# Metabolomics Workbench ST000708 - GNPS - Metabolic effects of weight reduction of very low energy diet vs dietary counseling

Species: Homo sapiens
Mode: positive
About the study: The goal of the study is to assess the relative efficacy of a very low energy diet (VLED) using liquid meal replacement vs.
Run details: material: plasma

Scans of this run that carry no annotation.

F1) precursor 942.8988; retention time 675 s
mass/charge | RelativeIntensity
----- | -----
645.617 | 1000
643.597 | 949
925.857 | 576
669.615 | 355
671.631 | 308
601.518 | 152
603.535 | 82
575.498 | 72
907.838 | 61
577.529 | 54
939.814 | 37
623.591 | 32
573.492 | 27
389.379 | 25

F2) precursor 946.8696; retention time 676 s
mass/charge | RelativeIntensity
----- | -----
946.872 | 1000
649.598 | 170
647.593 | 138
673.606 | 82
577.515 | 61
645.570 | 50
575.503 | 35
675.625 | 31
605.561 | 26
633.572 | 19
369.352 | 19
605.540 | 16
547.474 | 13
646.623 | 13
648.577 | 12
689.683 | 12
646.586 | 11
603.524 | 10
649.660 | 10
689.639 | 9
561.479 | 9
575.536 | 9

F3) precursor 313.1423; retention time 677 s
mass/charge | RelativeIntensity
----- | -----
149.023 | 1000
91.056 | 662
205.086 | 220
269.033 | 114
105.031 | 45
253.211 | 31
239.059 | 30
65.045 | 26
254.151 | 19
296.197 | 16
187.030 | 16
121.023 | 15
237.186 | 14
183.106 | 13
181.009 | 13
271.129 | 12
268.216 | 12
226.985 | 11

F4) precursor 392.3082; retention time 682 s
mass/charge | RelativeIntensity
----- | -----
149.023 | 1000
150.026 | 532
167.034 | 128
280.162 | 76
168.037 | 68
279.157 | 36
71.088 | 31
262.152 | 23
113.134 | 22
121.029 | 21
57.073 | 19
114.138 | 14
261.147 | 10

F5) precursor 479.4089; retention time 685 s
mass/charge | RelativeIntensity
----- | -----
88.113 | 1000
89.116 | 222
462.291 | 12

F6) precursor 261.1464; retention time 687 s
mass/charge | RelativeIntensity
----- | -----
98.976 | 1000
201.067 | 458
160.000 | 436
99.980 | 423
140.004 | 408
141.005 | 341
158.998 | 217
160.037 | 213
242.976 | 201
201.118 | 183
159.029 | 181
201.023 | 178
141.040 | 111
140.962 | 89
200.958 | 81
200.003 | 81
177.060 | 76
173.135 | 66
226.149 | 65
219.040 | 64
202.083 | 61
202.109 | 61

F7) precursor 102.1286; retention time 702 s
mass/charge | RelativeIntensity
----- | -----
102.128 | 1000
60.047 | 796
60.084 | 288
58.068 | 121
74.098 | 76
72.083 | 21
57.074 | 12
53.006 | 10
84.082 | 8

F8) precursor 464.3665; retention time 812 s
mass/charge | RelativeIntensity
----- | -----
464.371 | 1000
447.121 | 569
74.098 | 529
343.017 | 399
431.089 | 326
429.091 | 144
341.012 | 112
149.025 | 79
88.112 | 69
342.017 | 66
147.064 | 57
207.033 | 52
341.028 | 50
381.206 | 48
223.063 | 47
73.051 | 19
429.117 | 19
84.081 | 18
326.973 | 16
447.354 | 9

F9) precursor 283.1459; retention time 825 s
mass/charge | RelativeIntensity
----- | -----
114.961 | 1000
283.150 | 552
171.025 | 281
102.968 | 222
227.087 | 208
163.025 | 156
223.107 | 130
162.989 | 120
241.157 | 101
96.952 | 91
223.051 | 80
241.116 | 72
139.010 | 51
265.214 | 47
181.061 | 45
266.168 | 38
223.078 | 37
222.969 | 35
182.067 | 29
265.249 | 28
198.168 | 25
140.032 | 24

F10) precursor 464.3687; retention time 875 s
mass/charge | RelativeIntensity
----- | -----
464.372 | 1000
74.098 | 714
447.115 | 684
343.016 | 497
431.081 | 314
341.017 | 159
447.344 | 110
429.095 | 103
207.033 | 94
223.062 | 86
88.113 | 78
342.022 | 68
149.024 | 57
147.065 | 57
381.213 | 51
326.983 | 38
429.075 | 32
381.236 | 31
149.061 | 19
73.047 | 11

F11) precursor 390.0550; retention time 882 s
mass/charge | RelativeIntensity
----- | -----
355.288 | 1000
355.070 | 889
373.316 | 410
346.023 | 395
329.959 | 343
266.991 | 270
264.024 | 230
373.113 | 228
329.862 | 214
229.183 | 178
201.155 | 100
357.081 | 89
252.910 | 75
203.961 | 67
355.248 | 44
348.195 | 44
304.960 | 41
294.926 | 40
264.012 | 38
263.026 | 38

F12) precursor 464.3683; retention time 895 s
mass/charge | RelativeIntensity
----- | -----
464.375 | 1000
447.120 | 725
74.098 | 579
431.087 | 380
343.016 | 372
341.017 | 124
429.088 | 64
147.065 | 62
207.032 | 59
326.992 | 47
88.113 | 39
223.066 | 31
381.231 | 30
102.126 | 26
149.024 | 25
429.109 | 21
429.378 | 21
73.047 | 15
149.063 | 13

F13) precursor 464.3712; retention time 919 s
mass/charge | RelativeIntensity
----- | -----
464.376 | 1000
447.118 | 821
74.098 | 717
343.019 | 622
431.093 | 355
429.084 | 170
341.013 | 164
223.067 | 118
149.023 | 88
147.067 | 88
342.017 | 73
429.367 | 68
88.115 | 68
447.349 | 56
326.988 | 54
207.034 | 47
149.061 | 24
73.047 | 23
102.129 | 20
223.061 | 20
73.055 | 17

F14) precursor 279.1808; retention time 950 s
mass/charge | RelativeIntensity
----- | -----
98.976 | 1000
149.023 | 957
159.033 | 629
158.997 | 382
201.046 | 317
219.090 | 167
219.054 | 166
205.087 | 67
121.029 | 40
173.052 | 32
54.989 | 25
167.034 | 20
177.042 | 18
158.014 | 16
171.035 | 15
219.017 | 12
177.007 | 11

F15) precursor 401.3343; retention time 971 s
mass/charge | RelativeIntensity
----- | -----
341.093 | 1000
88.112 | 260
383.322 | 236
365.324 | 191
280.931 | 143
269.104 | 97
366.273 | 90
272.158 | 87
271.186 | 87
89.119 | 78
341.002 | 76
384.291 | 75
215.139 | 69
215.031 | 52
280.973 | 49
105.029 | 48
135.113 | 48
366.315 | 45
227.057 | 44
340.960 | 43
318.162 | 42
316.191 | 42

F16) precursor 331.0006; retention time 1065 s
mass/charge | RelativeIntensity
----- | -----
331.002 | 1000
98.985 | 889
176.990 | 348
314.148 | 315
252.997 | 300
149.023 | 214
150.027 | 163
91.055 | 157
174.992 | 131
92.057 | 97
254.992 | 93
262.984 | 82
104.994 | 54
248.976 | 53
210.988 | 52
205.088 | 48
248.999 | 38
80.974 | 34
206.087 | 32
128.952 | 21
263.007 | 12
248.956 | 12

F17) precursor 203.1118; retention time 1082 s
mass/charge | RelativeIntensity
----- | -----
82.999 | 1000
143.055 | 867
101.009 | 734
203.113 | 359
102.092 | 142
143.020 | 132
101.951 | 78
143.033 | 54
161.095 | 52
60.046 | 44
142.973 | 36
161.967 | 35
161.067 | 34
125.026 | 30
102.956 | 29
128.954 | 26
185.082 | 25
111.004 | 22
141.074 | 22
185.099 | 21

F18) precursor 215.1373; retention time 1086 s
mass/charge | RelativeIntensity
----- | -----
173.129 | 1000
113.950 | 576
215.140 | 404
131.082 | 391
154.976 | 391
154.932 | 351
112.922 | 249
198.128 | 184
89.037 | 181
154.998 | 118
172.945 | 108
98.980 | 92
155.081 | 91
196.945 | 77
173.093 | 76
173.978 | 68
71.942 | 59
155.109 | 57
131.962 | 47
156.085 | 46
174.008 | 44
128.088 | 38

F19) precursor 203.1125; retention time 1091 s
mass/charge | RelativeIntensity
----- | -----
83.000 | 1000
143.054 | 967
101.009 | 808
203.110 | 382
143.018 | 197
102.093 | 180
162.006 | 107
186.113 | 82
101.950 | 82
161.098 | 67
102.954 | 65
155.082 | 65
84.003 | 48
125.061 | 47
161.963 | 44
60.051 | 43
161.062 | 40
185.067 | 33
185.130 | 33
111.004 | 32
168.105 | 31
101.967 | 30

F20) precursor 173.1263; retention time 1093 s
mass/charge | RelativeIntensity
----- | -----
173.129 | 1000
131.082 | 875
112.922 | 592
113.953 | 477
89.036 | 440
154.933 | 266
155.076 | 200
98.978 | 144
154.975 | 105
155.004 | 105
128.063 | 86
115.089 | 57
114.918 | 57
137.063 | 45
156.085 | 38
154.982 | 38
131.930 | 35
110.946 | 32
157.105 | 29
71.941 | 26
111.046 | 24
95.088 | 22

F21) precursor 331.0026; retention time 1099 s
mass/charge | RelativeIntensity
----- | -----
98.985 | 1000
331.003 | 758
176.988 | 468
314.148 | 404
252.997 | 336
91.054 | 240
150.028 | 234
174.992 | 223
254.990 | 210
149.024 | 190
206.088 | 165
92.058 | 114
194.914 | 78
205.080 | 48
314.207 | 46
271.035 | 43
312.917 | 33
212.907 | 32
210.987 | 32
270.965 | 30
234.915 | 28
287.048 | 25

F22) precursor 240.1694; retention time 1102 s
mass/charge | RelativeIntensity
----- | -----
127.087 | 1000
85.041 | 510
198.089 | 112
198.122 | 83
149.022 | 81
180.977 | 65
84.081 | 46
223.111 | 45
138.969 | 38
156.077 | 34
115.014 | 30
164.080 | 27
114.031 | 27
170.095 | 25
156.043 | 23
155.120 | 20
157.974 | 18
198.157 | 18
177.057 | 16
85.083 | 15
139.009 | 14
223.154 | 13

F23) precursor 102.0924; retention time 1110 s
mass/charge | RelativeIntensity
----- | -----
60.048 | 1000
102.093 | 707
60.084 | 57
58.067 | 15
74.098 | 13

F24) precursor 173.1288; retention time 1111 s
mass/charge | RelativeIntensity
----- | -----
131.083 | 1000
112.921 | 787
89.035 | 566
173.129 | 535
154.932 | 465
113.950 | 349
154.978 | 282
69.960 | 151
113.959 | 142
115.056 | 64
90.917 | 38
113.060 | 21
91.054 | 19
86.065 | 19

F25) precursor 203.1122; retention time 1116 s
mass/charge | RelativeIntensity
----- | -----
83.000 | 1000
143.055 | 974
101.009 | 806
203.110 | 409
161.069 | 163
143.019 | 134
101.950 | 106
102.091 | 97
128.062 | 96
111.002 | 55
186.115 | 49
185.030 | 49
161.962 | 46
102.964 | 44
71.959 | 37
161.095 | 37
143.090 | 35
60.044 | 34
122.101 | 32
185.137 | 29
161.979 | 28
101.943 | 20

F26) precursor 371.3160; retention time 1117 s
mass/charge | RelativeIntensity
----- | -----
129.056 | 1000
371.311 | 864
259.190 | 617
241.167 | 595
147.068 | 534
101.062 | 442
111.046 | 352
354.174 | 307
354.359 | 307
327.032 | 295
354.385 | 245
354.348 | 215
266.991 | 213
355.065 | 184
354.166 | 184
71.087 | 165
83.049 | 149
111.037 | 129
353.344 | 123
311.152 | 115
288.172 | 111
59.069 | 100

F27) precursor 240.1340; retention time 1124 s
mass/charge | RelativeIntensity
----- | -----
240.135 | 1000
127.086 | 707
85.041 | 394
198.090 | 100
149.022 | 63
156.081 | 50
198.126 | 44
180.983 | 44
84.081 | 30
114.031 | 25
170.095 | 25
138.969 | 24
198.987 | 23
128.052 | 22
223.128 | 21
164.077 | 21
177.055 | 20
115.017 | 18
222.045 | 18
127.050 | 17
223.106 | 17
157.973 | 17

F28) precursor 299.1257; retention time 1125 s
mass/charge | RelativeIntensity
----- | -----
187.000 | 1000
130.938 | 726
299.125 | 488
243.062 | 226
96.951 | 142
216.946 | 104
257.975 | 81
180.975 | 74
243.081 | 72
153.014 | 65
257.237 | 58
194.927 | 56
98.977 | 55
238.920 | 52
176.974 | 45
236.934 | 43
238.962 | 42
282.206 | 38
112.925 | 36
236.941 | 31
282.177 | 30
174.946 | 30
